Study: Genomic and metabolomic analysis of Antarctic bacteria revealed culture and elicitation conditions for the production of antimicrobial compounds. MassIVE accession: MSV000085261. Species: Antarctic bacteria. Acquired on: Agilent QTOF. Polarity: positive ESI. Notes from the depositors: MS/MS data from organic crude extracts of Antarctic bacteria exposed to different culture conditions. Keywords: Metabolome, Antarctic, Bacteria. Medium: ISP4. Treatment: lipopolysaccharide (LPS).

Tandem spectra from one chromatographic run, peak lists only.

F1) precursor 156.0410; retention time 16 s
m/z	intensity (%)
51.939	28
55.931	44
56.963	100
72.935	19
75.024	43
76.030	18
139.902	31
141.905	5

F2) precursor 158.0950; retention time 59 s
m/z	intensity (%)
50.013	39
51.022	94
60.987	7
63.021	45
64.024	5
65.037	86
66.035	4
66.046	5
70.939	7
74.016	16
75.020	53
77.040	23
78.043	17
86.016	3
87.020	12
88.016	3
89.037	100
90.033	13
90.048	18
91.052	26
95.920	16
98.013	9
101.933	18
102.030	10
102.042	4
113.032	8
114.049	10
115.053	49
116.055	8
117.051	10
127.052	9
128.059	10
130.072	2
140.044	13
141.052	11
143.077	9

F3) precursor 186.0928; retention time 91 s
m/z	intensity (%)
51.017	14
55.009	32
55.036	42
55.927	47
56.973	100
57.971	37
58.992	8
62.007	12
63.018	21
64.010	16
71.983	17
72.037	14
72.991	16
74.986	7
76.942	13
77.031	52
84.962	34
91.045	20
105.061	19
117.049	38
128.046	30

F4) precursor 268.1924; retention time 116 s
m/z	intensity (%)
51.017	9
52.023	6
63.013	7
65.031	21
66.040	20
77.030	100
78.026	8
79.031	7
80.040	88
90.024	8
91.044	43
92.044	12
93.046	15
104.035	8
107.049	39
108.054	6
115.038	9
117.043	22
118.052	66
119.058	20
128.046	38
129.052	10
139.039	17
140.038	13
141.050	17
151.038	6
154.044	6
155.055	6
156.058	9
166.045	26
167.054	43
168.061	74
169.065	10
182.069	13
183.074	7
184.077	7

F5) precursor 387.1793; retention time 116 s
m/z	intensity (%)
50.011	1
51.016	3
53.032	1
65.031	2
69.023	2
77.029	39
78.031	5
79.045	36
80.048	3
91.043	3
93.066	1
103.041	17
105.058	100
106.060	6

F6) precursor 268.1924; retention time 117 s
m/z	intensity (%)
51.017	18
64.026	8
65.032	19
66.038	17
77.031	57
78.022	5
79.033	8
79.044	7
80.041	37
81.042	8
89.030	5
91.044	30
92.044	12
93.045	16
101.027	5
104.035	9
106.055	11
107.049	17
115.043	14
116.035	5
117.045	18
118.053	39
119.053	15
119.062	12
129.056	27
139.038	11
140.044	13
141.039	10
141.053	10
154.050	12
166.047	25
167.055	100
168.061	42
169.073	10
182.069	8
183.069	14

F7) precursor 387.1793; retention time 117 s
m/z	intensity (%)
51.016	5
53.032	4
65.031	5
69.025	2
77.030	65
78.033	3
79.045	52
80.048	8
91.043	11
92.045	1
93.061	1
103.042	28
104.044	3
105.058	100
106.062	15
119.037	1
119.079	1
143.054	2

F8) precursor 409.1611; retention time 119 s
m/z	intensity (%)
55.009	76
57.064	56
79.045	40
105.059	32
115.037	16
168.070	5
171.090	61
182.069	100
209.074	77
271.106	12

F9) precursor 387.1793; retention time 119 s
m/z	intensity (%)
51.017	6
53.032	4
55.047	1
65.031	3
77.030	57
78.035	5
79.045	57
80.049	3
91.046	4
93.061	2
103.043	21
104.046	3
105.058	100
106.061	7
295.678	1

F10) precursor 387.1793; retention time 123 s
m/z	intensity (%)
51.017	3
56.041	1
65.031	2
71.039	2
72.994	1
77.031	49
79.045	50
80.048	3
88.011	5
91.045	7
92.049	1
102.034	1
103.041	11
104.048	5
105.058	100
106.061	7
119.033	2

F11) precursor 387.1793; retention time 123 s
m/z	intensity (%)
53.033	1
57.064	2
65.032	1
69.023	2
77.030	50
78.035	3
79.046	50
80.048	3
82.988	1
88.015	6
90.008	2
91.043	6
103.044	22
104.046	3
105.059	100
106.062	6
119.037	1

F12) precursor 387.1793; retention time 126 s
m/z	intensity (%)
51.032	4
55.062	1
65.048	3
66.055	2
77.051	55
78.055	6
79.068	35
80.071	4
91.059	2
91.069	4
103.071	21
104.075	2
105.088	100
105.125	1
106.093	7
119.067	1
120.074	3
197.138	1

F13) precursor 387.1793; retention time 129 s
m/z	intensity (%)
51.016	2
53.033	1
65.032	3
66.039	2
77.030	52
79.046	39
80.050	4
81.023	2
91.044	11
103.044	27
104.044	3
105.058	100
106.061	13
119.036	1

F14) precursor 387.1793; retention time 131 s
m/z	intensity (%)
51.018	4
55.049	1
65.029	3
77.031	42
78.031	5
79.046	41
80.049	4
89.028	1
91.045	7
97.060	1
103.045	13
104.046	4
105.058	100
106.061	13
119.032	2
120.045	2
247.077	2

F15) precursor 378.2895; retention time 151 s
m/z	intensity (%)
55.016	2
55.054	29
56.058	2
65.037	7
77.039	5
80.047	4
81.058	5
83.088	3
91.052	2
92.046	8
93.056	23
107.059	38
108.065	7
117.045	4
118.049	4
119.058	10
120.063	3
132.046	3
134.066	3
151.052	3
153.055	2
156.077	3
157.086	4
166.057	7
167.071	100
168.078	52
169.088	5
182.080	6
183.088	13
184.098	71
185.098	12
194.081	2
195.089	17
196.091	2
211.104	4
269.194	5

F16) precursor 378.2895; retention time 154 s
m/z	intensity (%)
55.063	40
65.048	6
66.054	4
71.070	3
79.069	5
80.060	5
81.071	5
83.096	5
92.063	14
93.073	39
96.952	4
101.053	3
107.077	32
115.074	3
117.064	4
118.071	4
119.079	6
120.086	3
129.081	3
135.097	7
149.842	5
154.088	3
156.100	3
166.090	12
167.100	100
168.106	31
169.110	9
183.123	14
184.128	74
185.134	12
195.122	16
196.123	7
198.118	3
210.132	10
211.139	5
220.145	3

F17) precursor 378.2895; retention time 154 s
m/z	intensity (%)
55.064	26
56.058	4
56.068	5
57.080	5
66.058	7
77.052	4
80.061	7
81.070	13
82.076	5
83.097	4
92.063	10
93.074	25
94.078	8
104.065	7
107.078	33
117.059	5
118.069	3
119.082	22
120.091	11
135.097	5
141.094	4
145.097	5
153.091	3
156.102	9
166.093	5
167.100	100
168.107	54
169.113	11
183.124	28
184.132	61
185.132	6
185.150	4
195.126	8
196.125	4
197.139	3
210.139	10

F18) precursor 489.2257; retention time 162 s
m/z	intensity (%)
51.021	2
55.053	3
65.038	1
69.032	1
77.038	12
79.054	17
80.057	2
83.048	1
91.053	8
93.069	2
103.053	5
105.069	100
106.072	8
119.048	4

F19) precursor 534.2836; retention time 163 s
m/z	intensity (%)
55.047	17
57.026	3
57.061	4
58.031	1
61.019	4
67.045	2
68.048	1
69.022	8
71.026	1
71.043	2
73.016	2
77.028	11
79.048	9
81.024	2
83.039	9
85.017	12
91.042	11
93.057	10
94.061	2
99.034	2
103.038	2
105.057	100
106.059	13
108.071	1
113.044	1
119.034	6
120.032	2
121.046	3
121.070	2
132.061	2
141.049	1
142.056	2
155.067	2
283.032	1
284.094	1
451.096	1

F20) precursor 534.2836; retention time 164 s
m/z	intensity (%)
53.030	1
55.049	8
57.063	2
59.041	1
61.021	1
67.050	1
69.026	8
71.042	1
77.030	8
79.046	14
81.059	2
83.042	7
85.019	4
85.092	1
91.043	10
92.047	4
93.060	8
95.036	2
103.040	3
104.049	1
105.058	100
106.062	12
107.065	1
119.036	9
120.070	1
121.048	3
141.055	2
142.058	1
143.073	1
145.063	2
145.085	2
147.064	1
154.046	2
167.979	1
282.248	3
427.152	2

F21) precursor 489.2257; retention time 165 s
m/z	intensity (%)
51.024	1
55.018	1
55.052	2
65.038	2
77.038	12
79.053	20
80.054	1
81.068	1
85.026	1
91.053	6
93.068	1
103.054	8
104.063	1
105.069	100
106.072	11
119.048	5
154.060	1
181.065	1
343.289	1

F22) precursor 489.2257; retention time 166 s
m/z	intensity (%)
51.024	2
55.017	1
55.054	2
57.067	2
65.038	1
69.032	2
70.065	1
77.038	15
78.039	2
79.053	17
81.034	1
91.054	7
92.054	2
93.069	3
103.054	9
104.056	2
105.069	100
106.072	8
117.064	1
119.051	6
129.068	1
154.060	1
156.082	1
157.085	2
161.053	1
181.075	1
183.087	2
224.037	1
313.128	1
315.066	1

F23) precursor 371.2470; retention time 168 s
m/z	intensity (%)
115.053	1
116.044	1
140.050	1
157.087	20
158.093	7
168.080	1
181.087	3
182.094	7
183.099	3
184.111	11
198.124	3
311.148	2
324.156	1
325.166	7
326.173	2
339.185	100
340.189	21
341.192	2

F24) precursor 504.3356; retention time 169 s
m/z	intensity (%)
57.068	10
77.040	7
81.068	4
90.045	3
91.052	19
92.060	3
94.063	7
105.065	6
106.064	16
115.057	5
117.057	15
118.065	52
119.081	3
120.080	3
129.062	3
130.063	15
131.072	3
132.080	87
133.082	14
134.094	3
144.080	42
145.087	34
146.094	8
157.099	6
158.095	36
159.102	52
160.108	10
174.127	100
175.128	5
184.109	3
206.097	3
237.106	3
292.142	4
315.139	5
331.210	3
339.181	3

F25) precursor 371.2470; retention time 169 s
m/z	intensity (%)
91.050	2
115.056	2
156.080	2
157.086	10
158.093	6
159.098	2
167.072	1
171.098	1
182.094	12
183.105	1
184.110	15
185.115	3
198.125	3
300.155	1
323.149	3
325.166	7
326.173	4
327.178	1
337.165	2
339.085	2
339.185	100
340.188	29
341.194	4

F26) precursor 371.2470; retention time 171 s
m/z	intensity (%)
72.043	5
77.039	6
91.054	9
106.066	5
115.052	10
118.061	5
127.050	5
142.064	6
143.072	4
144.074	5
147.051	7
152.056	5
156.079	12
157.087	20
158.092	17
159.092	8
167.069	10
168.076	8
181.086	10
182.095	17
184.110	40
198.126	6
210.119	4
212.077	10
221.084	5
259.110	5
298.149	4
299.156	8
311.149	7
324.154	6
325.165	14
326.167	11
337.163	5
339.182	100
340.181	28
355.211	6

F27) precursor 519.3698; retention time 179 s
m/z	intensity (%)
55.051	2
57.034	1
57.047	2
57.069	100
58.073	2
77.038	5
91.051	6
95.047	1
105.069	3
106.071	1
107.083	2
109.097	2
115.049	3
119.082	4
133.091	1
147.117	4
148.117	1
156.019	37
158.951	2
169.055	2
174.028	17
175.031	2
177.136	1
215.026	3
221.217	1
249.991	1
250.062	63
251.064	12
252.062	2
254.185	1
260.097	2
306.123	2
307.130	2
414.659	1

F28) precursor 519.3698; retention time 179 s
m/z	intensity (%)
57.070	100
58.071	3
67.053	3
69.068	3
77.037	26
85.066	6
91.053	5
95.051	5
105.068	5
106.065	2
117.068	2
118.064	8
120.089	2
132.095	1
138.010	1
145.098	2
147.113	9
153.068	4
156.020	24
157.017	2
171.074	4
171.096	1
174.030	13
174.131	3
185.124	2
212.088	1
215.026	6
217.024	2
233.024	7
233.039	3
248.130	3
250.062	52
251.060	13
251.832	1
252.056	2
306.123	3

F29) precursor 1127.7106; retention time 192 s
m/z	intensity (%)
91.051	32
181.043	17
265.137	15
309.130	14
351.206	14
353.227	100
354.160	14
354.229	28
451.269	14
465.232	14
465.279	20
494.266	25
523.281	17
548.302	23
563.351	55
564.343	23
579.353	18
592.342	19
607.366	16
619.386	15
635.371	28
637.371	14
663.396	27
677.410	15
689.494	18
703.447	18
735.460	100
736.465	33
737.463	30
749.482	34
763.493	24
765.445	20
791.486	24
861.590	23
861.614	19
862.593	51

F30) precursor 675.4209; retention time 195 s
m/z	intensity (%)
55.053	15
67.053	36
71.046	81
85.030	88
87.042	68
100.048	19
105.068	90
107.086	4
119.049	100
119.091	16
146.090	30
174.130	31
223.124	27
239.107	56
249.116	46
292.098	30
309.035	37
324.274	13
333.182	62
371.240	31
385.234	20
411.258	9
415.128	89
457.153	25
460.256	20
465.177	7
528.286	13
675.422	19

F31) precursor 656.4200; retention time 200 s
m/z	intensity (%)
57.070	100
58.072	1
59.047	2
77.040	6
91.058	3
95.048	6
105.069	2
133.104	2
138.991	1
147.087	2
147.113	12
149.098	2
200.032	2
200.882	3
215.028	3
216.031	1
233.036	2
263.213	2
275.060	4
293.070	63
294.079	14
294.120	2
295.079	3
304.161	2
311.082	8
312.088	4
349.133	5
350.135	4
387.112	67
388.114	20
389.117	5
441.920	2
443.170	16
443.213	2
444.177	10
492.307	2
